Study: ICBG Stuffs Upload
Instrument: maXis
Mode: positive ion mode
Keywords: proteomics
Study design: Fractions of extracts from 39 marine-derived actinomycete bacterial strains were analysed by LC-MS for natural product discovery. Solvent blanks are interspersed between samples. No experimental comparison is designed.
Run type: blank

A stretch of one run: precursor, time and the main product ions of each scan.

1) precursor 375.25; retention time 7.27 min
123.90 218
124.01 67
144.92 201
163.14 234
188.07 201
191.16 134
212.15 251
219.01 95
273.21 218
277.34 514
284.64 95
289.14 206
304.15 190
316.53 128
317.50 162
347.13 162
369.50 112
372.10 61
373.23 156
375.18 106
375.25 999
375.31 273

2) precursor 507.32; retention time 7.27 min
46.85 174
111.04 137
135.06 168
155.07 191
175.08 171
200.12 184
283.15 161
286.34 144
293.17 144
305.97 168
337.23 137
337.76 148
354.23 215
361.85 141
371.17 188
407.21 141
421.22 288
422.23 174
504.31 168
505.27 144
507.32 999
507.40 137

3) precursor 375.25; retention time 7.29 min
98.78 235
112.05 166
150.02 166
154.32 191
156.07 134
158.80 118
172.11 158
172.20 126
175.05 114
221.10 203
222.91 138
248.10 195
249.11 451
263.12 118
287.17 154
289.13 166
305.21 207
306.17 138
309.17 158
313.21 142
323.23 130
375.25 999

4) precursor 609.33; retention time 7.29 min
131.07 165
157.09 197
250.23 116
277.68 106
301.13 144
302.14 148
312.88 113
330.91 116
331.22 225
332.22 109
349.19 158
355.94 116
366.90 120
381.08 113
384.81 116
462.85 127
466.09 144
553.17 130
595.43 123
607.34 158
609.34 999
609.46 141

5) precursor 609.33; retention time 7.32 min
100.11 242
123.04 225
133.98 278
158.39 266
160.97 266
175.96 296
203.02 266
261.07 207
305.23 313
318.97 219
331.23 225
381.10 236
382.87 213
402.73 242
423.24 242
447.25 230
455.23 296
509.34 313
512.77 254
602.79 225
606.89 225
609.34 999

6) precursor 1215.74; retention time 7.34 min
193.13 676
300.81 907
466.66 599
565.31 507
637.47 538
773.03 492
788.84 615
795.95 476
856.72 830
866.70 492
877.91 661
917.36 645
924.71 461
932.31 645
937.54 492
944.64 584
960.20 661
1008.67 553
1203.10 430
1215.71 645
1215.78 999
1215.88 430

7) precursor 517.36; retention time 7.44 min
90.97 175
127.89 155
129.55 144
162.95 97
251.04 140
305.21 132
311.13 152
321.24 113
352.86 105
389.31 86
403.30 253
430.26 124
432.28 93
432.85 113
437.31 109
446.32 136
449.84 148
473.35 190
499.32 155
517.20 93
517.37 999
517.42 109

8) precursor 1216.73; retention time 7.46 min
135.01 251
226.94 454
329.93 224
350.91 259
383.17 259
465.24 224
610.91 293
632.77 335
640.77 307
650.82 265
684.74 245
780.82 272
815.66 217
874.27 251
875.53 265
904.71 245
910.04 293
944.07 259
1116.73 217
1142.17 224
1215.23 272
1216.75 999

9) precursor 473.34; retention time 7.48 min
86.26 171
125.06 287
155.07 180
184.08 236
214.88 166
243.93 171
252.16 208
262.89 231
280.91 162
297.28 157
312.46 199
323.18 171
340.21 250
361.26 194
369.13 166
405.18 180
426.21 180
471.31 190
471.34 208
473.15 204
473.34 999
473.43 180

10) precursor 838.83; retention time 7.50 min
87.76 524
99.81 425
158.96 524
226.96 999
269.08 406
277.16 445
287.13 435
305.05 376
357.15 692
358.73 376
362.94 396
379.20 366
428.93 376
443.35 435
467.24 356
471.32 356
498.90 406
511.21 396
566.30 415
615.25 366
826.30 435
837.03 485

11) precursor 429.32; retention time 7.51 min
54.26 188
54.32 29
146.93 142
226.94 125
234.11 93
257.13 58
264.16 125
297.01 145
311.31 142
322.86 107
331.10 107
338.52 171
359.16 139
369.15 104
392.25 55
413.17 98
429.24 43
429.32 999

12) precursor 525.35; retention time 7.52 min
48.83 401
90.10 321
107.09 348
115.04 330
170.09 401
184.07 428
184.89 419
246.89 437
252.87 392
277.14 401
305.21 339
308.96 571
324.87 366
325.83 366
330.89 357
351.22 500
370.89 473
421.20 384
477.28 357
496.77 490
523.31 606
525.35 999

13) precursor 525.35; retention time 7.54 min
52.45 333
122.10 342
158.96 280
172.09 333
173.00 324
178.15 421
185.88 464
209.11 307
211.05 280
214.64 430
252.13 359
278.87 307
319.88 342
322.86 298
380.85 482
412.24 430
462.28 447
462.37 421
522.34 421
522.60 280
525.33 999
525.36 789

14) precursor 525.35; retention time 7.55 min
107.36 226
149.15 226
165.08 235
181.04 230
184.89 183
220.09 168
236.14 207
263.12 183
274.97 183
279.17 202
292.89 168
304.86 240
309.11 293
384.84 230
390.80 211
393.30 183
457.33 192
460.80 211
482.40 178
522.60 221
525.30 283
525.35 999

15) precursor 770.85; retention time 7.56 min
49.79 357
158.97 492
188.06 300
200.16 328
211.82 407
226.95 999
250.15 293
263.12 293
264.14 321
288.92 328
293.13 357
321.19 314
329.20 285
362.93 557
371.16 307
377.19 293
417.16 285
435.10 293
443.22 392
541.36 414
645.33 371
767.44 378

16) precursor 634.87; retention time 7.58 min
73.25 285
90.98 215
115.08 210
125.09 191
133.09 196
136.09 243
152.02 261
158.98 327
159.30 191
226.95 999
262.91 191
296.23 210
319.20 187
319.23 238
331.27 182
373.93 191
401.29 182
419.19 182
460.14 205
519.42 205
575.35 215
615.50 191

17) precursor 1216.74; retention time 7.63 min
116.68 216
228.95 201
262.92 266
293.14 309
336.93 230
377.25 288
400.95 266
430.92 251
478.88 194
479.18 230
491.19 216
556.82 259
582.76 201
586.67 194
604.86 208
661.43 208
717.79 230
779.73 323
947.12 237
1027.28 230
1048.74 230
1216.76 999

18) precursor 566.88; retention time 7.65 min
78.36 250
158.96 999
223.95 262
226.96 599
235.13 269
263.14 231
279.15 231
285.29 350
300.89 250
311.26 244
321.12 206
326.16 306
341.88 275
377.28 381
386.82 293
411.21 212
463.26 219
510.26 225
526.35 219
535.80 300
565.38 325
567.05 269

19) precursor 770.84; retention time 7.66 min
90.98 203
91.00 248
190.01 248
226.95 999
294.93 299
294.96 192
337.20 316
374.23 260
399.36 215
415.86 293
430.91 186
490.27 215
500.81 215
501.36 260
534.88 282
556.80 299
729.08 226
751.19 322
756.63 192
768.54 226
768.58 226
770.97 186

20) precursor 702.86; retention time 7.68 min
56.33 215
90.98 169
133.08 223
137.07 169
149.98 173
151.15 210
158.96 999
169.05 153
220.94 190
226.95 479
227.97 165
243.18 194
294.93 277
348.98 182
397.28 157
406.32 182
499.33 182
531.37 186
611.35 157
627.53 169
631.48 161
699.99 219

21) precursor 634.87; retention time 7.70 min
147.47 271
158.96 999
190.47 364
191.07 311
201.55 271
209.12 318
226.94 496
227.00 437
235.13 271
298.02 278
319.22 331
361.15 357
361.26 284
422.83 284
458.83 337
497.31 331
598.88 569
598.91 291
599.38 284
606.34 291
619.68 284
632.44 291

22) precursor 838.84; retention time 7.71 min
117.16 305
155.22 276
158.96 192
179.03 207
226.95 999
227.96 202
228.96 241
233.11 202
279.13 212
299.84 221
303.17 187
350.19 221
362.93 605
391.20 197
430.98 207
447.39 226
541.36 197
552.82 197
616.50 202
629.56 192
729.12 192
781.47 241

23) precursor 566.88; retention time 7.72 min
56.25 220
90.97 282
119.90 351
123.04 248
158.96 641
159.98 269
162.94 214
169.53 214
175.09 303
190.08 207
226.95 999
235.12 214
298.92 207
321.21 255
329.21 269
343.22 227
364.87 358
520.40 262
520.82 227
537.33 276
563.46 331
564.41 255

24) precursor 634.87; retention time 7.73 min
114.06 149
116.07 186
123.12 171
156.31 182
158.96 197
177.11 156
224.94 171
226.95 999
241.09 212
263.13 152
297.20 175
303.17 186
330.88 167
371.16 152
389.25 186
461.66 182
495.29 171
513.10 160
545.09 186
598.42 204
599.54 163
603.41 156

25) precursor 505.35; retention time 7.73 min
59.13 235
95.10 369
165.10 358
193.08 272
251.18 262
260.11 251
263.13 251
285.13 224
295.11 262
330.90 256
333.16 214
349.24 230
354.08 267
371.16 235
372.16 246
382.21 219
387.81 267
398.06 262
419.26 219
503.32 262
503.81 246
505.35 999

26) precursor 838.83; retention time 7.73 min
74.33 202
108.08 212
158.96 335
181.95 207
190.06 271
195.10 276
226.95 999
273.22 221
294.94 241
355.16 261
362.92 261
412.83 217
459.10 221
505.38 212
531.00 290
543.27 221
642.73 202
681.47 212
705.41 207
775.66 202
791.68 202
809.56 236

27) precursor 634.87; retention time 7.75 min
90.98 352
123.08 417
138.07 316
142.42 352
158.96 374
222.09 331
226.95 999
228.96 338
269.23 352
277.08 453
291.22 331
305.12 302
317.09 288
319.17 288
325.18 273
497.44 302
533.34 280
598.38 295
598.88 323
598.92 295
622.11 453
624.53 295

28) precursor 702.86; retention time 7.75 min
48.47 285
54.60 174
90.27 166
94.60 212
158.96 605
163.03 185
226.95 999
227.96 162
269.06 177
294.95 162
301.88 158
320.87 220
353.09 174
362.93 189
366.21 166
366.88 201
459.28 158
567.28 243
593.74 166
699.50 293
699.97 174
700.46 162

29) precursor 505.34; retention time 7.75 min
136.05 362
137.05 355
163.11 311
184.88 355
194.09 275
224.14 290
272.01 275
283.14 290
307.03 304
335.29 275
337.05 319
371.15 311
403.27 311
419.28 319
420.19 369
457.27 340
484.78 282
486.26 355
495.58 319
503.45 362
505.31 666
505.35 999

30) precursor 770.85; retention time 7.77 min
135.00 258
137.09 230
158.96 351
159.11 214
180.38 236
226.95 999
233.12 192
237.11 247
295.02 241
296.92 269
350.17 252
362.93 357
387.41 280
426.81 192
430.91 247
499.46 209
538.80 203
570.36 203
606.76 258
736.75 198
766.99 236
770.57 247

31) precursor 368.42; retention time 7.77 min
71.21 278
107.49 261
116.01 128
128.82 205
138.12 200
145.02 178
151.07 228
179.07 216
190.01 250
195.10 311
203.86 300
269.98 383
276.07 272
301.89 122
313.02 239
368.42 999

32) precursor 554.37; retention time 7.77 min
128.96 267
181.08 452
226.95 349
229.56 233
256.89 219
278.94 253
279.09 397
303.22 267
313.07 253
341.15 363
352.87 233
363.21 233
369.31 260
410.52 287
413.22 274
447.29 260
472.86 308
494.37 212
521.25 246
551.81 280
552.35 219
554.37 999

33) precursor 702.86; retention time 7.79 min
51.45 193
98.43 180
107.65 205
158.96 221
222.90 205
226.95 999
227.96 205
229.03 261
231.07 180
271.15 185
362.92 293
371.18 177
404.29 213
591.42 205
655.50 180
669.44 225
682.44 229
699.48 201
699.94 229
700.95 253
702.78 189
702.99 233

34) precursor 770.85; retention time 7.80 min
119.42 239
132.83 229
135.46 253
158.97 432
181.08 204
226.95 999
259.02 229
265.10 239
266.06 259
294.94 288
303.25 263
320.86 204
334.21 224
362.93 199
371.19 229
399.27 199
405.26 239
501.40 229
555.60 219
606.84 214
632.72 229
678.05 253

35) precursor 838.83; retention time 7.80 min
107.01 315
112.99 230
128.96 234
156.95 203
158.96 382
158.98 230
172.72 198
226.95 999
309.16 185
335.31 189
385.14 211
418.30 207
430.92 243
431.94 261
480.25 207
485.39 194
502.86 189
613.58 266
662.04 230
681.88 211
747.31 189
838.54 220

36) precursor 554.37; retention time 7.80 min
141.09 291
142.24 325
165.05 308
181.06 308
217.11 308
221.13 333
226.95 483
244.89 358
266.86 316
273.14 350
291.16 316
312.89 416
381.19 300
461.28 325
498.41 325
518.84 316
537.26 333
540.51 366
552.32 400
552.66 375
554.38 999
554.47 316

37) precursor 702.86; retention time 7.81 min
158.96 651
226.95 999
230.92 135
265.08 126
294.94 123
331.17 138
339.24 126
350.27 120
362.95 120
388.75 120
389.18 123
396.58 156
426.83 150
454.84 138
471.38 129
474.89 132
582.35 126
598.38 126
669.43 129
699.41 159
699.99 204
700.48 156

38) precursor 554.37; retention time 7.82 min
97.59 88
103.01 82
135.00 91
146.65 97
175.10 106
215.09 164
285.12 148
291.22 103
298.34 145
304.90 97
310.72 88
331.90 103
353.12 151
362.85 76
388.86 103
403.25 121
487.37 103
507.34 164
507.38 130
551.32 121
552.37 148
554.37 999

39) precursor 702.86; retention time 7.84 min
103.93 165
110.42 250
133.14 229
136.01 165
147.50 207
158.96 584
202.73 178
226.95 999
227.96 275
337.19 174
345.24 190
362.94 169
363.20 186
411.32 279
413.28 229
518.40 195
528.84 203
662.25 169
669.48 182
678.11 178
699.95 212
700.44 169

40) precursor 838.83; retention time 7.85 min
158.97 380
159.97 187
175.14 230
177.01 202
223.85 269
226.95 999
227.95 187
275.93 187
310.53 211
348.25 187
362.92 375
370.88 250
394.84 264
431.29 226
516.76 250
553.51 216
565.41 255
573.94 264
712.50 221
763.65 211
838.56 226
839.22 240

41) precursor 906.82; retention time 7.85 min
153.31 120
158.96 133
175.09 130
195.07 148
226.95 999
295.02 126
319.27 123
353.01 133
362.93 265
363.93 123
364.92 157
409.16 154
419.27 157
465.26 130
466.82 123
482.73 148
599.53 130
670.79 151
729.40 126
739.56 126
746.75 120
793.67 126

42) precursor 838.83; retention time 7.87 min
158.96 422
158.99 204
163.11 191
226.95 999
227.95 200
246.19 209
294.94 870
362.93 355
389.20 213
441.40 222
483.79 213
518.40 191
539.01 244
555.32 209
641.43 235
648.76 191
655.37 195
695.53 222
725.14 209
790.68 226
801.79 280
838.96 244

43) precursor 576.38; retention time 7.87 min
81.91 378
137.14 256
167.08 305
201.13 323
226.96 256
262.89 244
267.87 244
271.16 402
346.85 292
371.16 493
372.14 244
392.87 225
429.18 286
434.30 231
444.99 286
511.45 262
516.75 256
535.66 396
541.34 268
543.34 250
573.35 268
576.38 999

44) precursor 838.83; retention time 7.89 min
96.53 159
122.44 214
135.08 214
158.96 380
163.98 278
177.10 206
226.95 999
227.95 182
233.12 206
270.97 170
359.20 163
362.92 500
417.28 174
430.92 210
555.54 166
570.77 159
597.31 317
639.79 182
667.42 163
692.86 174
713.73 166
728.64 163

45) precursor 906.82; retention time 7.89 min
60.95 166
87.53 200
137.09 179
158.96 162
211.88 216
226.95 999
226.98 208
251.53 246
262.86 171
293.18 191
344.13 162
362.92 287
430.91 404
472.97 208
531.36 162
580.77 158
598.78 221
696.73 171
761.28 175
773.54 204
821.62 179
902.62 187

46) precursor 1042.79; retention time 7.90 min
104.24 280
128.97 248
158.96 846
202.70 255
226.95 999
227.96 299
252.86 242
291.20 261
294.93 267
355.21 267
359.83 299
362.93 458
371.16 286
376.82 261
430.91 388
498.91 363
566.89 293
633.10 280
635.33 293
712.03 312
748.99 280
922.55 344

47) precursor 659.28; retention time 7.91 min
158.97 111
182.89 79
184.01 65
184.89 79
230.93 69
251.12 66
252.88 72
252.99 74
254.26 68
274.14 82
289.27 79
318.21 65
338.20 69
391.16 71
419.69 74
443.27 77
472.19 74
539.36 68
570.90 89
655.74 83
659.13 96
659.29 999

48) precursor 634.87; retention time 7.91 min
105.07 153
133.10 130
145.47 132
147.12 306
147.49 136
158.97 253
163.01 168
175.02 187
175.84 130
202.82 132
226.95 181
239.05 315
295.11 125
337.02 999
337.58 121
338.02 187
393.09 608
394.09 187
525.18 667
526.19 172
581.25 816
582.24 319

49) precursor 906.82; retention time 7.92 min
112.21 245
158.97 460
176.08 245
179.07 245
226.95 999
271.15 215
274.13 185
276.17 235
277.14 215
294.95 190
295.95 225
310.01 285
344.22 190
430.92 305
453.31 225
484.10 315
564.13 200
659.29 190
660.78 210
765.59 195
840.05 195
906.71 205

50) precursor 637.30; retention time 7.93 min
141.07 100
147.12 257
148.12 63
151.02 59
163.01 195
175.01 85
189.17 60
227.05 71
239.05 112
254.98 63
337.02 888
338.03 128
339.03 58
393.09 599
394.09 89
469.12 167
525.18 402
526.18 196
581.25 999
582.25 236
583.25 62
637.31 144

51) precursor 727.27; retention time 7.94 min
90.99 31
182.06 36
184.20 39
256.19 41
391.17 46
456.84 38
480.84 38
522.75 35
636.33 32
657.12 37
659.03 32
659.29 999
659.40 56
660.29 532
660.38 45
661.29 100
677.30 38
678.30 54
685.43 48
702.15 36
723.98 32
725.12 32

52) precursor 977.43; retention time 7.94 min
226.95 92
242.05 28
270.97 27
337.04 38
339.19 39
345.20 28
345.24 27
393.17 35
425.88 37
430.89 28
430.93 27
501.99 32
525.18 31
581.25 29
643.05 32
659.19 29
659.29 999
660.29 373
660.38 49
661.29 113
677.29 36
678.31 34

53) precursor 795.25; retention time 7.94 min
157.10 53
161.10 53
187.78 49
226.94 73
226.96 51
330.88 62
345.23 58
430.80 48
542.35 54
553.33 54
553.84 58
620.34 58
657.08 62
659.29 999
659.37 73
660.29 320
661.30 108
679.75 50
727.27 79
728.29 63
728.31 84
795.54 56

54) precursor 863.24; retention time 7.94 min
119.43 107
137.06 92
158.96 479
192.07 109
226.95 353
227.95 98
227.98 103
341.30 96
347.46 98
369.17 116
502.97 96
545.21 88
547.34 109
614.70 92
630.08 126
659.29 999
660.22 90
660.29 175
661.30 154
692.29 90
727.29 143
863.24 103

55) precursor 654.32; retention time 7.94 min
75.91 149
116.09 144
159.08 136
163.02 293
181.03 263
209.12 149
261.00 144
337.03 999
338.03 163
391.15 169
393.08 661
394.09 255
496.31 133
525.18 288
547.35 155
581.25 650
582.24 421
583.26 216
617.38 155
637.31 498
638.31 484
651.43 138

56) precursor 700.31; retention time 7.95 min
158.96 22
226.95 41
391.16 40
511.21 22
659.29 999
660.29 420
661.30 112
662.30 31
677.29 38

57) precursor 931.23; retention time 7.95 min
79.61 160
135.00 166
158.96 525
159.00 138
184.88 151
226.95 864
227.95 160
245.39 138
293.15 145
296.18 141
297.17 145
299.21 141
330.89 141
362.94 154
458.29 148
588.84 154
659.29 999
660.29 166
660.30 189
661.28 195
693.33 145
727.27 229

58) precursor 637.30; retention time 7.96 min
115.06 101
147.11 236
151.02 112
158.96 115
184.99 104
226.95 140
239.05 130
337.02 721
338.02 120
355.03 130
393.09 238
393.15 130
394.09 120
469.12 130
470.13 107
470.79 115
525.18 558
526.18 123
581.24 999
582.25 370
583.24 101
595.73 106

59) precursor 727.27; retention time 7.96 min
211.10 136
252.89 140
291.11 149
298.94 140
320.87 152
385.19 143
411.24 143
441.17 140
494.88 165
501.65 143
502.80 133
505.29 136
579.10 159
659.28 910
660.29 999
661.31 298
686.43 159
686.45 209
687.44 136
704.31 143
704.47 136
725.69 140

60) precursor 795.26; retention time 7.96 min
67.96 254
146.81 248
157.08 238
162.91 243
177.11 223
186.66 274
226.98 207
235.15 269
295.23 264
392.15 217
466.28 223
549.34 310
594.37 212
659.29 999
660.29 497
661.27 233
688.72 326
691.61 228
727.17 233
772.64 228
792.38 233
792.54 243

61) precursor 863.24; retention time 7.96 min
61.82 241
101.22 247
121.07 277
123.22 271
135.00 241
158.96 716
191.10 241
226.95 999
228.90 307
235.14 289
253.89 277
287.22 253
321.86 271
446.83 289
451.82 277
507.42 331
507.92 283
519.42 253
659.29 626
807.48 295
813.85 247
863.63 379

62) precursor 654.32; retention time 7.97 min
106.96 775
135.01 910
137.11 850
158.97 745
161.37 626
223.10 671
333.17 626
333.28 716
337.02 775
364.85 671
391.15 626
393.08 641
514.38 641
515.48 656
524.76 641
525.19 701
528.18 671
545.19 686
573.55 686
582.24 999
585.28 671
651.43 671

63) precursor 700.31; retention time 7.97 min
90.98 148
90.99 114
113.84 95
145.52 100
158.99 132
226.95 349
226.98 91
229.24 100
236.13 100
289.25 106
331.23 91
362.92 254
429.28 106
449.27 89
563.39 89
600.67 110
659.29 999
660.29 292
661.30 132
696.91 106
698.64 116
699.96 91
